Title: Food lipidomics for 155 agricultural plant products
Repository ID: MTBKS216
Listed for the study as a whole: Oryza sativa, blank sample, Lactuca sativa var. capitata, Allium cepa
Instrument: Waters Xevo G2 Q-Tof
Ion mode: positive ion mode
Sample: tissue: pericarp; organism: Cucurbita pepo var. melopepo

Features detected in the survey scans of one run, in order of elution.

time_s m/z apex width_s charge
143 660.472 4.2e2 5 -
143 623.405 3.7e2 5 -
144 784.472 1.0e3 4 -
144 170.130 5.3e2 6 -
144 580.403 3.5e2 5 -
145 826.542 7.5e2 5 -
147 271.271 6.6e2 7 -
147 235.178 4.0e2 4 -
147 285.218 3.5e2 6 -
147 582.404 3.2e2 8 -
147 601.528 2.7e2 5 -
147 171.154 2.4e2 5 -
148 602.330 2.9e2 5 -
149 167.106 8.1e2 3 -
149 601.270 5.2e2 4 -
149 348.311 3.5e2 3 -
150 509.353 2.7e2 6 -
151 171.147 4.8e2 15 -
151 149.934 4.5e2 7 -
152 604.422 1.3e3 9 -
152 824.552 7.6e2 8 1
152 391.288 7.3e2 8 -
152 170.127 4.7e2 5 -
152 149.025 4.2e2 15 -
152 182.130 3.5e2 13 -
152 233.155 3.2e2 10 -
152 645.409 3.2e2 6 -
153 567.416 1.3e3 8 -
153 678.490 8.8e2 6 -
153 391.282 7.2e2 4 -
153 167.110 6.5e2 5 -
153 696.474 4.0e2 5 -
153 283.205 2.8e2 5 -
153 349.260 2.7e2 9 -
153 678.466 8.2e2 6 1
153 586.438 4.4e2 9 -
154 415.300 1.4e3 3 1
154 600.330 9.6e2 5 -
154 1077.557 9.0e2 3 -
154 828.548 4.2e2 5 -
154 188.957 3.8e2 15 -
154 339.280 3.0e2 7 -
155 636.424 6.7e2 5 1
155 147.933 5.5e2 15 -
155 829.532 4.8e2 8 -
155 841.533 4.2e2 6 -
155 295.207 2.8e2 8 -
156 1078.191 6.3e2 5 -
156 618.433 5.6e2 6 -
156 129.102 2.6e2 11 -
157 786.496 4.8e2 5 -
157 607.293 5.1e2 6 -
157 822.550 2.9e2 8 -
158 271.271 6.6e2 8 -
158 199.169 2.5e2 15 -
159 182.989 4.0e2 6 -
160 349.268 3.8e2 8 -
161 181.122 1.2e3 6 -
161 149.931 7.6e2 7 -
161 643.463 7.2e2 6 -
161 175.146 5.5e2 7 -
161 147.931 5.3e2 7 -
161 209.155 3.3e2 6 -
162 987.612 1.1e3 3 -
162 193.157 4.8e2 5 -
162 611.447 4.5e2 4 -
162 279.094 2.8e2 7 -
162 826.577 2.4e2 9 -
163 170.129 8.3e2 24 -
163 221.158 7.4e2 7 1
163 968.608 3.6e2 4 -
163 970.607 3.3e2 6 -
164 794.531 7.0e2 6 -
164 565.393 1.0e3 7 -
164 642.454 8.6e2 4 -
164 805.542 8.5e2 3 -
164 986.627 6.4e2 5 -
166 328.321 7.9e2 17 1
166 842.569 4.2e2 3 -
166 587.430 3.6e2 3 -
166 807.527 3.5e2 6 -
168 567.585 1.0e3 7 -
168 521.357 4.3e2 5 -
168 313.216 2.6e2 6 -
169 207.157 4.4e2 8 -
169 197.000 3.2e2 7 -
170 149.023 5.8e2 9 -
170 188.955 4.4e2 10 -
171 586.436 9.1e2 4 -
171 149.932 7.6e2 5 -
171 701.441 5.4e2 5 -
171 440.780 2.9e2 4 -
171 182.985 2.5e2 6 -
172 520.352 7.1e2 7 -
172 568.426 6.2e2 5 -
172 190.960 4.5e2 5 -
172 129.103 3.2e2 5 -
173 433.289 9.3e2 5 -
173 442.301 8.8e2 6 -
173 491.357 6.8e2 7 -
173 184.075 6.7e2 7 -
173 170.133 3.6e2 4 -
173 600.327 3.3e2 4 -
173 604.341 3.1e2 5 -
173 441.793 1.2e3 7 1
173 970.594 7.3e2 6 -
173 420.778 5.2e2 4 -
173 975.547 4.5e2 4 -
173 350.259 4.5e2 10 -
173 413.800 2.5e2 10 -
174 552.417 2.8e2 5 -
175 413.275 7.2e2 5 -
175 644.479 6.0e2 7 -
175 428.359 6.0e2 3 -
175 423.782 5.9e2 5 -
175 330.221 5.3e2 3 -
175 842.534 4.8e2 4 -
175 147.926 4.5e2 8 -
175 798.551 3.9e2 4 -
175 392.290 3.1e2 8 -
175 849.495 3.1e2 6 -
176 970.617 1.0e3 3 -
176 812.531 9.4e2 6 -
176 831.507 6.0e2 5 -
176 777.508 1.1e3 4 -
176 391.272 7.4e2 2 -
176 607.420 5.5e2 4 -
176 819.552 5.3e2 3 -
176 850.497 4.4e2 6 -
176 335.255 2.9e2 8 -
177 789.509 7.7e2 4 -
177 298.310 6.0e2 3 -
177 363.267 5.8e2 3 -
177 628.469 4.8e2 4 -
177 822.539 4.3e2 4 -
177 381.284 2.9e2 4 -
177 850.616 2.7e2 3 -
177 441.804 7.5e2 2 -
177 775.529 5.7e2 4 -
177 221.154 4.9e2 13 -
177 812.568 3.4e2 4 -
178 573.410 1.1e3 3 -
178 627.469 4.9e2 4 -
178 796.518 3.5e2 5 -
178 794.535 1.4e3 3 1
178 595.386 7.4e2 5 -
178 586.434 6.8e2 4 -
178 850.540 6.6e2 3 -
178 362.259 3.6e2 3 -
178 181.121 3.2e2 5 -
178 755.512 3.1e2 4 -
178 596.400 2.9e2 3 -
178 609.459 2.9e2 3 -
179 393.352 1.4e3 3 1
179 566.373 7.7e2 4 -
179 797.556 2.9e2 7 -
179 574.424 3.5e2 3 -
180 199.170 3.2e2 5 -
181 849.508 4.2e2 4 -
181 441.792 7.2e2 5 -
181 566.409 4.3e2 7 -
181 565.394 4.0e2 9 -
182 411.359 9.8e2 10 -
183 251.125 6.4e2 14 -
183 184.073 5.8e2 20 -
184 777.506 1.2e3 9 1
184 442.797 9.2e2 7 -
184 964.609 4.3e2 3 -
184 520.352 3.0e2 7 -
185 777.519 8.0e2 8 -
185 393.295 7.3e2 14 -
185 149.931 6.7e2 10 -
185 171.145 4.0e2 8 -
186 413.266 1.2e3 8 -
186 191.070 9.7e2 8 -
186 182.126 3.6e2 12 -
186 436.344 3.0e2 9 -
186 422.320 3.0e2 10 -
186 776.529 2.6e2 9 -
186 429.233 2.5e2 10 -
187 772.543 1.1e3 9 -
187 569.436 9.9e2 6 -
187 429.372 9.5e2 8 -
187 798.573 6.3e2 7 -
187 773.528 6.2e2 11 -
187 629.467 5.2e2 7 -
187 800.561 4.3e2 8 -
187 190.952 2.7e2 15 -
190 718.481 1.2e3 5 -
190 413.381 1.2e3 8 -
190 188.957 9.7e2 10 -
190 813.513 7.5e2 5 -
190 770.535 5.8e2 6 -
190 816.530 4.4e2 17 -
190 403.768 1.1e3 9 -
191 333.259 7.5e2 13 -
191 429.794 7.2e2 7 -
191 790.524 6.7e2 11 -
191 753.504 4.3e2 12 -
191 403.778 3.7e2 9 -
